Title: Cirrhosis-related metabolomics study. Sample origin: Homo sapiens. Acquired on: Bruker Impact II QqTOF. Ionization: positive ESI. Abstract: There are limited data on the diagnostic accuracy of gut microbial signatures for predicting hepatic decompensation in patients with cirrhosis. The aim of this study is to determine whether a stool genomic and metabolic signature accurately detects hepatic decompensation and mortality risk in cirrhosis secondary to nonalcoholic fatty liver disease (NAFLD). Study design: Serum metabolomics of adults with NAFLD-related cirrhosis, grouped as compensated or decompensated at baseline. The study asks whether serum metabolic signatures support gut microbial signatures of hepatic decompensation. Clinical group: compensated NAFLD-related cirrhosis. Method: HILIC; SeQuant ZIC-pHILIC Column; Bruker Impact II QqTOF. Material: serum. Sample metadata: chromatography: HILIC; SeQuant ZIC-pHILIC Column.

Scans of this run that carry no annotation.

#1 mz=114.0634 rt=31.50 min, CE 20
70.065:80 114.067:100

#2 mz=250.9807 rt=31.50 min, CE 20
196.966:77 223.976:100 241.989:68

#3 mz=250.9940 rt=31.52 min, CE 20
196.967:48 223.976:100 241.986:96

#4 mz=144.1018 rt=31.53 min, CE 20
98.096:100

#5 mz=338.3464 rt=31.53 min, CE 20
90.054:100

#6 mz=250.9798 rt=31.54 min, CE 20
196.967:47 223.977:100 241.987:70

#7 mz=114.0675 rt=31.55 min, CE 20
70.065:100 114.067:97

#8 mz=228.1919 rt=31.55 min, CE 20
67.055:48 81.070:62 95.086:100 109.103:45

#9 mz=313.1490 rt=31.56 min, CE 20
91.054:100

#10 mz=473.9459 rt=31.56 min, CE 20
464.961:100

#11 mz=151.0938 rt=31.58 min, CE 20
150.091:100

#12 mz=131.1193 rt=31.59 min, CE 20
86.097:100 131.119:25

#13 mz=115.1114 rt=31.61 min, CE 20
70.065:43 72.081:100

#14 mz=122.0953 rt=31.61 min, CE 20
122.098:100

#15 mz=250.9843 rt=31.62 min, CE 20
196.966:69 223.977:100 241.988:75 250.988:63

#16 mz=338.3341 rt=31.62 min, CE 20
90.055:100

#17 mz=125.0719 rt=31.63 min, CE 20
125.072:100

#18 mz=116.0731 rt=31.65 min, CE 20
70.065:37 72.081:100

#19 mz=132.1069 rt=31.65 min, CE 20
86.096:100

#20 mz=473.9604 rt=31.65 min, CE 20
464.954:81 473.958:100

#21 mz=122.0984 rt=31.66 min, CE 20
122.098:100

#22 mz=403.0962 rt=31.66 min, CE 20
385.087:46 403.093:100

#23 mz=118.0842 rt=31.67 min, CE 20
72.081:100

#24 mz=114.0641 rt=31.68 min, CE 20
70.065:98 114.067:100

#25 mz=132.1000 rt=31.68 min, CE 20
86.096:100

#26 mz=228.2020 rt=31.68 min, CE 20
67.055:58 81.070:44 83.086:46 95.086:100 109.102:75

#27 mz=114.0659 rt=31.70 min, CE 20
70.066:86 114.068:100

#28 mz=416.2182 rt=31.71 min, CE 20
119.086:100

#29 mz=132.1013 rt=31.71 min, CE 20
86.097:100

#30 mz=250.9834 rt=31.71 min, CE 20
196.966:71 223.976:100 241.987:100 250.986:57

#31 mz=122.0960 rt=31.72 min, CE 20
122.097:100

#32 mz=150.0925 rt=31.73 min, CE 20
95.061:84 150.093:100

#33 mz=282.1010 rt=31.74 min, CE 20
265.005:100

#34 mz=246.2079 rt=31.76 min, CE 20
246.207:100

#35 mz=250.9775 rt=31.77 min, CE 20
196.967:56 223.977:100 241.988:82

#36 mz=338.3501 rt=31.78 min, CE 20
90.055:100

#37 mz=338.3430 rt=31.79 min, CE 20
90.056:100 338.339:62

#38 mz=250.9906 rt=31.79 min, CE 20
196.967:47 223.977:80 241.987:100 250.988:64

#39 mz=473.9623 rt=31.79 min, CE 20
114.068:63 464.960:62 473.956:100

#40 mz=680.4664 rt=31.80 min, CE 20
607.398:20 663.455:100 664.459:46

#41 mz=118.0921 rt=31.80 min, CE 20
72.081:100

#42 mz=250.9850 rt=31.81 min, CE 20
196.967:55 223.977:100 241.987:69 250.989:50

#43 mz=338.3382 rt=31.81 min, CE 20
338.339:100

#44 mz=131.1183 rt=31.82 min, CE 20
86.097:100

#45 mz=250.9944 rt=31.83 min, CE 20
196.966:61 223.976:100 241.988:56

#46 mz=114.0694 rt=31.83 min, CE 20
70.066:100 114.067:75

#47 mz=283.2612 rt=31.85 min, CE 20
73.029:100

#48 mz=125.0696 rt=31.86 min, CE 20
125.073:100

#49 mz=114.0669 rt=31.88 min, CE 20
70.065:100 114.066:84

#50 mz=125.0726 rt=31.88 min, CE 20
84.044:97 125.072:100

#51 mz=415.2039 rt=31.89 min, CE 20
119.086:100

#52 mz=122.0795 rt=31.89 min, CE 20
122.098:100

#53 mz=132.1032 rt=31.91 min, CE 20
86.097:100

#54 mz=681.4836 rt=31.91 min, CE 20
607.393:24 663.455:100 664.459:48 665.465:13

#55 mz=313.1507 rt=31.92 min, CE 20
91.055:100 149.024:29 279.231:29

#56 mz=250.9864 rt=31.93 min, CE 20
196.966:83 223.977:100 241.987:90 250.988:63

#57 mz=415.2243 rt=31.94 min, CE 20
119.086:100

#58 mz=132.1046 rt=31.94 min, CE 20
86.097:100

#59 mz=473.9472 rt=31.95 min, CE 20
464.959:100

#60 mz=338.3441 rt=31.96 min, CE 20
90.055:100 338.341:87

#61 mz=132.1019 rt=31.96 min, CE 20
86.097:100

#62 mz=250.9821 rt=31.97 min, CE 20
196.966:42 223.977:100 241.987:55

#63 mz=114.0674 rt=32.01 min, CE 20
70.066:100 114.066:100

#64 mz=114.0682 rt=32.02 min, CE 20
70.065:76 114.067:100

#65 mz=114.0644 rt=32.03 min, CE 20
70.066:100 114.066:51

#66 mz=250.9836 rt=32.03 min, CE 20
196.967:45 223.976:100 241.988:74

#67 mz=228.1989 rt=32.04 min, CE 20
67.054:32 81.070:32 95.086:100 109.102:37

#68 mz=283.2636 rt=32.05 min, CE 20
282.101:100

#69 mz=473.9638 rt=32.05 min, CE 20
464.961:94 473.958:100

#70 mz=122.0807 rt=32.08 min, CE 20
122.098:100

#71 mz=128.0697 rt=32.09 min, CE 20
84.081:100

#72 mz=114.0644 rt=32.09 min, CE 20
70.066:90 114.066:100

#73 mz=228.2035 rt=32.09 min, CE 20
81.071:65 95.086:100 109.102:63

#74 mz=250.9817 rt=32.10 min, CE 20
196.967:58 223.977:100 241.988:88

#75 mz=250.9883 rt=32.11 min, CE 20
196.966:57 223.977:92 241.987:100 250.988:42

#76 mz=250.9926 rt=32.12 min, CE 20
196.966:58 223.976:100 241.988:93

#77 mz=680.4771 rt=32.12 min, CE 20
607.392:21 608.396:10 663.455:100 664.460:48 665.461:10

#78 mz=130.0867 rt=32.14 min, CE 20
86.097:100

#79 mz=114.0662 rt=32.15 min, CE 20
70.065:67 114.067:100

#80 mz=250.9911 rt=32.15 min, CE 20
196.966:45 223.977:89 241.987:100 250.989:42

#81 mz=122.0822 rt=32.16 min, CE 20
122.097:100

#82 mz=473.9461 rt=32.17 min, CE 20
464.961:100

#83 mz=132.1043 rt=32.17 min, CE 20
86.097:100 89.071:24

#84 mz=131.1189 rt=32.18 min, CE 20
86.097:100 131.119:24

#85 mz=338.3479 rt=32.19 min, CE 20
90.055:100

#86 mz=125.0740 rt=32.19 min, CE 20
125.072:100

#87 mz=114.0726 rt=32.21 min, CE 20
70.065:100

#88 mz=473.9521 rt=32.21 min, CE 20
464.955:73 473.956:100

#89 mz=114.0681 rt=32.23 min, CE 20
70.065:100 114.067:76

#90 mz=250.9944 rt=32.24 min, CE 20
196.967:87 223.978:96 241.988:100

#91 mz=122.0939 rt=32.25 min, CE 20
122.097:100
